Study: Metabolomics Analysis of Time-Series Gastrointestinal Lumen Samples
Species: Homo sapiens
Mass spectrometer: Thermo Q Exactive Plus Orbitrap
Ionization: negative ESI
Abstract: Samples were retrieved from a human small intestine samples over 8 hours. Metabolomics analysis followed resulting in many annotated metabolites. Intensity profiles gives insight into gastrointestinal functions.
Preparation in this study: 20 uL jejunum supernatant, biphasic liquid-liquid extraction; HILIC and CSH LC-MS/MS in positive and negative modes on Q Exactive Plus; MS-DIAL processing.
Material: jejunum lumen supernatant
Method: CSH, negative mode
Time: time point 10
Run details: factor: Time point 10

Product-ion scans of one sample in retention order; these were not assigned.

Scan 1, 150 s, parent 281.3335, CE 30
{281.2472  100; 281.1714  1; 281.3043  1; 281.3452  1}

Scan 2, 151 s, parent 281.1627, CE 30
{70.3098  100}

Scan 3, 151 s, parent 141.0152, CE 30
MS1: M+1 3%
{141.0186  100; 118.8461  29; 124.0569  28; 134.1119  26; 79.9912  26}

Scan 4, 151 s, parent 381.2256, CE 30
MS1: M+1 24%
{281.2473  100; 98.9702  70; 283.2536  13; 282.2513  7; 78.9644  4}

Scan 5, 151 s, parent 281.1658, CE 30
{281.2473  100; 281.1742  1; 281.3410  1; 281.1901  1; 281.3227  1}

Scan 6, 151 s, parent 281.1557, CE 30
{70.3098  100}

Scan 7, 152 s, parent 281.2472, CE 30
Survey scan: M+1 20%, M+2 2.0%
{281.2473  100; 281.3238  1; 281.3366  1; 281.1744  1}

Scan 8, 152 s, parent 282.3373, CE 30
{282.2507  100; 282.3237  1; 282.3082  1; 282.1749  1; 282.1581  1}

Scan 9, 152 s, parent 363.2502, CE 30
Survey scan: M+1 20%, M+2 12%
{281.2473  100; 363.2503  16}

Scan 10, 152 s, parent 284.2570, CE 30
{284.2567  100; 71.0623  1; 71.0672  1}

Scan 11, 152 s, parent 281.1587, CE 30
{70.3099  100}

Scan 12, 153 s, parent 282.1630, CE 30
{282.2507  100; 282.1769  1; 282.3454  1; 282.3253  1}

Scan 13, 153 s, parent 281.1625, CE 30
{70.3099  100}

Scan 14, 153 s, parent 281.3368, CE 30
{70.3098  100}

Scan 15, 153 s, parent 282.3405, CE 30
{282.2508  100; 282.3250  1; 282.1553  1; 282.3100  1}

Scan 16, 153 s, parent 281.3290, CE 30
{281.2473  100; 281.1723  1; 281.3441  1}

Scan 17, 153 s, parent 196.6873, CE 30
{89.2070  100}

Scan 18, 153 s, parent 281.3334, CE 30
{70.3098  100}

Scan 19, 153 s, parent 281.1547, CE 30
{281.2473  100; 281.3196  1; 281.1711  1; 281.3041  1; 281.1561  1}

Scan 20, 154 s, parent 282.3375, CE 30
{70.5607  100}

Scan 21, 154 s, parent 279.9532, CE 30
{199.4963  100; 199.4784  30; 111.8319  27; 108.7492  26}

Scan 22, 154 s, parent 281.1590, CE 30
{70.3098  100}

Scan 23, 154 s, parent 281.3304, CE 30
{70.3098  100}

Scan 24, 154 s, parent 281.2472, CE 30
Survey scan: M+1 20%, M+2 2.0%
{281.2473  100; 281.3197  1; 281.3040  1; 281.1551  1; 281.1716  1}

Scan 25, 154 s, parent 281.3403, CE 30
{70.3098  100; 281.3418  80}

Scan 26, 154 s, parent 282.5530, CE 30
{70.5608  100}

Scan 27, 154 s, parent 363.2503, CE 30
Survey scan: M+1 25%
{281.2473  100; 363.2503  17}

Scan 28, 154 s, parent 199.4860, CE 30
{198.9527  100; 199.9527  98; 199.1688  50; 199.0056  8}

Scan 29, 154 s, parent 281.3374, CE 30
{70.3098  100}

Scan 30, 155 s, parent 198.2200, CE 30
{180.9419  100}

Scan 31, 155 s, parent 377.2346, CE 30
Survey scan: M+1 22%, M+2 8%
{281.2473  100}

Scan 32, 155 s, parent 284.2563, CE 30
{284.2563  100; 71.0622  1; 71.0672  1}

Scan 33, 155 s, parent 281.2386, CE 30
{281.2473  100; 281.3228  1}

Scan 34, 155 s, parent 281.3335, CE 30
{281.2473  100; 281.1713  1; 281.3195  1; 281.3040  1; 281.1573  1}

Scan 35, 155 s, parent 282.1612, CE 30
{70.5609  100}

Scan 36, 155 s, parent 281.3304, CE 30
{70.3098  100}

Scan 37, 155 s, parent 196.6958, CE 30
{146.4277  100; 88.6654  94; 133.8447  90; 130.5108  85}

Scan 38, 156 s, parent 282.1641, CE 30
{70.5607  100}

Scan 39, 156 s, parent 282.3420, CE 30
{70.5608  100}

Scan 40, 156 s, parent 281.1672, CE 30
{70.3100  100}

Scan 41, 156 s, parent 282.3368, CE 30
{70.5608  100}

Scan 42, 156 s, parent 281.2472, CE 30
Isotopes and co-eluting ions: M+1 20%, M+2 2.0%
{281.2474  100; 70.3100  1}

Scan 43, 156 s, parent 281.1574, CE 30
{70.3099  100}

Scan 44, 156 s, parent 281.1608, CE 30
{70.3098  100}

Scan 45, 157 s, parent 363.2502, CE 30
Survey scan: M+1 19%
{281.2473  100; 363.2503  15}

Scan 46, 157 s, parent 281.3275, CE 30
{70.3099  100}

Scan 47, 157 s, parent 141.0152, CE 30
{141.0180  100; 119.9425  81; 72.7748  80; 82.8000  73; 105.8007  72}

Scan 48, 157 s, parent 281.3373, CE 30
{70.3100  100}

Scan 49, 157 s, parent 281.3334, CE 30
{70.3100  100}

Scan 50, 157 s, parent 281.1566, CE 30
{70.3100  100}

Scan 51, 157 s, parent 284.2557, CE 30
{284.2563  100; 71.0622  1; 71.0665  1}

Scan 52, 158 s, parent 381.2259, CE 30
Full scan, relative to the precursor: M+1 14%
{281.2473  100; 98.9703  64; 283.2532  16; 282.2498  7; 78.9641  3; 198.0387  2}

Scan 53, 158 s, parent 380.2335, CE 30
{282.2508  100; 281.2473  34}

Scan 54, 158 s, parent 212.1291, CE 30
{148.1115  100; 146.0957  45; 140.9998  35; 92.0489  32; 156.0108  22; 136.0418  22}

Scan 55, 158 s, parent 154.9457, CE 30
{154.9456  100; 131.4299  1; 101.8425  1}

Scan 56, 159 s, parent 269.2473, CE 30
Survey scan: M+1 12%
{269.2473  100; 269.2205  2; 269.1771  1}

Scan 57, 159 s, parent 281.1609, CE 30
{281.2473  100; 281.1722  1; 281.3436  1; 281.1891  1}

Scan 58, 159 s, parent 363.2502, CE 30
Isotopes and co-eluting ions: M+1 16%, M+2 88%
{281.2473  100; 363.2501  17}

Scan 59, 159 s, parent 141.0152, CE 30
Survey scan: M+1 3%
{100.5644  100; 78.9201  88; 79.9065  87; 135.1421  83; 97.6705  77}

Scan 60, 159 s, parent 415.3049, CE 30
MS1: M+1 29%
{314.8715  100; 378.8658  21; 127.9656  20; 231.1193  19; 332.8822  18; 165.1060  17}

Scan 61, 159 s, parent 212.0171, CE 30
{148.1115  100; 146.0959  50; 140.9996  34; 92.0489  32; 136.0421  23; 156.0107  21; 134.0265  8}

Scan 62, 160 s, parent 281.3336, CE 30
{70.3100  100}

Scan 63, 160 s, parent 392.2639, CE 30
{304.2113  100; 160.1241  26; 267.1574  25; 74.0177  23}
